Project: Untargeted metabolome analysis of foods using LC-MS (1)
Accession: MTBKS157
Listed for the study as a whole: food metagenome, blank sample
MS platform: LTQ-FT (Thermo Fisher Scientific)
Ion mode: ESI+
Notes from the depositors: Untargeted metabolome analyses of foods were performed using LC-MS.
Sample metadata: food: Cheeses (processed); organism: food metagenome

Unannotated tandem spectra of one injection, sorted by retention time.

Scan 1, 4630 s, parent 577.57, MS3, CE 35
179.038 ... 6
189.075 ... 4
221.122 ... 7
237.456 ... 8
238.915 ... 24
247.266 ... 21
265.302 ... 100
267.186 ... 16
283.012 ... 4
311.520 ... 4
321.084 ... 3
503.651 ... 18

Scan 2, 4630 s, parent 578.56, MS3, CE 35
220.995 ... 16
239.100 ... 51
240.251 ... 11
247.203 ... 45
265.377 ... 100
266.299 ... 54
275.555 ... 8
285.427 ... 9
297.344 ... 16
321.360 ... 21
323.450 ... 7
503.580 ... 58
504.673 ... 17
560.670 ... 9

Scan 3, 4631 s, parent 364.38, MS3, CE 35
266.317 ... 100

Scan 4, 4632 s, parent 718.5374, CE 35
577.573 ... 100
578.537 ... 75

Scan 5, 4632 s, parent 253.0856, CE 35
123.050 ... 5
146.822 ... 4
150.965 ... 100
161.064 ... 4
166.826 ... 10
178.850 ... 5
193.225 ... 4
196.985 ... 10
207.206 ... 6
217.199 ... 15
225.056 ... 18
235.196 ... 41
237.751 ... 42
238.985 ... 5

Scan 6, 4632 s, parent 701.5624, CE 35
266.279 ... 13
327.327 ... 4
337.292 ... 20
338.286 ... 12
364.300 ... 100
365.284 ... 50
388.213 ... 4
439.303 ... 4
534.554 ... 4
682.387 ... 4
683.567 ... 23
684.415 ... 12
689.248 ... 6

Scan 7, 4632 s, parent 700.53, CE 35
337.328 ... 18
364.298 ... 100
682.540 ... 11
683.436 ... 4

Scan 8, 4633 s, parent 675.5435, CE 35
311.294 ... 61
369.219 ... 29
425.419 ... 46
465.124 ... 57
479.544 ... 39
500.061 ... 100
505.667 ... 60
535.702 ... 27
545.386 ... 27
555.092 ... 20
608.378 ... 59
615.258 ... 20
625.398 ... 22
658.387 ... 29

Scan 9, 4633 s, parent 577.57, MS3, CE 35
205.117 ... 15
237.238 ... 29
239.035 ... 63
247.335 ... 75
265.426 ... 100
309.325 ... 11
321.549 ... 70
347.583 ... 7
494.359 ... 17
503.544 ... 83

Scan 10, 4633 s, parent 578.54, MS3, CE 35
209.038 ... 4
237.304 ... 10
239.125 ... 23
247.180 ... 7
249.343 ... 10
265.353 ... 100
266.273 ... 10
297.434 ... 9
321.360 ... 11
322.161 ... 6
338.999 ... 9
502.591 ... 5
503.652 ... 9
504.633 ... 8

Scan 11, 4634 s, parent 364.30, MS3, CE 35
266.270 ... 100

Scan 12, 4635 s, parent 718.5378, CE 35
577.557 ... 100
578.545 ... 47

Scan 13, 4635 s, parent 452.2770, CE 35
311.376 ... 59
391.168 ... 7
434.153 ... 100

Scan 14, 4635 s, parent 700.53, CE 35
266.334 ... 8
337.375 ... 20
364.302 ... 100
682.677 ... 13
683.374 ... 6

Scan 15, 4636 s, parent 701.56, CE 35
337.336 ... 17
338.382 ... 7
362.013 ... 3
364.329 ... 100
365.326 ... 37
682.608 ... 9
683.612 ... 15
684.333 ... 6

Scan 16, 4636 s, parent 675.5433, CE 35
319.174 ... 18
324.930 ... 29
361.305 ... 6
423.011 ... 12
437.460 ... 9
504.185 ... 12
571.250 ... 19
591.180 ... 29
594.389 ... 8
604.835 ... 11
640.327 ... 27
641.458 ... 15
657.656 ... 12
658.475 ... 100

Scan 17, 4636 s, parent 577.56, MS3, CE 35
162.919 ... 3
180.893 ... 9
220.935 ... 4
237.280 ... 6
239.136 ... 56
247.295 ... 29
265.286 ... 100
297.228 ... 3
303.250 ... 9
313.540 ... 7
321.275 ... 13
503.487 ... 30
541.884 ... 5
559.231 ... 6

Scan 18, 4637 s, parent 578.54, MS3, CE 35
165.061 ... 5
187.330 ... 7
219.273 ... 11
220.267 ... 10
237.276 ... 8
238.360 ... 14
239.243 ... 48
247.282 ... 31
265.270 ... 100
266.401 ... 24
321.415 ... 7
322.241 ... 6
503.347 ... 11
504.376 ... 18

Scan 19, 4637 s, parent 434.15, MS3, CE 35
154.753 ... 20
237.258 ... 58
377.962 ... 14
391.176 ... 100
416.352 ... 26

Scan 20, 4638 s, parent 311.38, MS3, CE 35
92.975 ... 11
94.761 ... 24
121.088 ... 15
135.072 ... 46
139.328 ... 12
147.110 ... 15
149.073 ... 42
153.215 ... 28
177.300 ... 18
181.226 ... 21
219.130 ... 14
237.276 ... 100
275.362 ... 12
293.250 ... 29

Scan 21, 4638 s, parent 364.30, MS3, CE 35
266.399 ... 100

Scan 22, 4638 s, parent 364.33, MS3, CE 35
266.475 ... 100
267.674 ... 4

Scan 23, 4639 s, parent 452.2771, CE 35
311.352 ... 50
391.264 ... 7
434.196 ... 100

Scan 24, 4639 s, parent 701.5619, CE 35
267.126 ... 17
337.390 ... 39
338.720 ... 17
364.228 ... 91
365.292 ... 100
390.260 ... 19
420.335 ... 5
458.021 ... 4
467.281 ... 6
500.512 ... 3
629.120 ... 7
651.648 ... 7
683.684 ... 35
684.552 ... 18

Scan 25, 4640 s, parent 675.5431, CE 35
240.015 ... 28
397.333 ... 14
430.377 ... 50
435.055 ... 20
514.668 ... 22
516.279 ... 9
574.387 ... 13
577.453 ... 46
589.494 ... 11
602.622 ... 56
630.286 ... 28
643.464 ... 100
658.494 ... 59
667.622 ... 37

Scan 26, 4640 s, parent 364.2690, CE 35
113.020 ... 4
136.915 ... 11
143.134 ... 4
149.055 ... 5
151.094 ... 4
168.966 ... 4
231.241 ... 11
251.236 ... 6
277.262 ... 7
332.357 ... 9
346.128 ... 100
347.312 ... 8
355.197 ... 4
358.679 ... 16

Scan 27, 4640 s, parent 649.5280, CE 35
184.113 ... 100
189.821 ... 5
371.240 ... 5
375.139 ... 5
393.311 ... 4
490.089 ... 5
497.431 ... 7
505.071 ... 17
507.291 ... 6
508.307 ... 9
593.642 ... 9
616.900 ... 12
622.852 ... 16
631.530 ... 46

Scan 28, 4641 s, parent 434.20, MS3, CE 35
219.208 ... 8
237.420 ... 29
280.334 ... 10
307.193 ... 9
391.083 ... 100
416.562 ... 5

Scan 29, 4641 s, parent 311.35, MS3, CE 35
92.903 ... 19
110.751 ... 25
119.060 ... 37
120.740 ... 100
127.253 ... 23
135.070 ... 69
137.145 ... 62
141.230 ... 19
149.207 ... 78
162.677 ... 49
177.033 ... 40
219.492 ... 66
237.209 ... 73
292.913 ... 23

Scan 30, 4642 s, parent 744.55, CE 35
603.740 ... 23
604.668 ... 100
728.200 ... 27
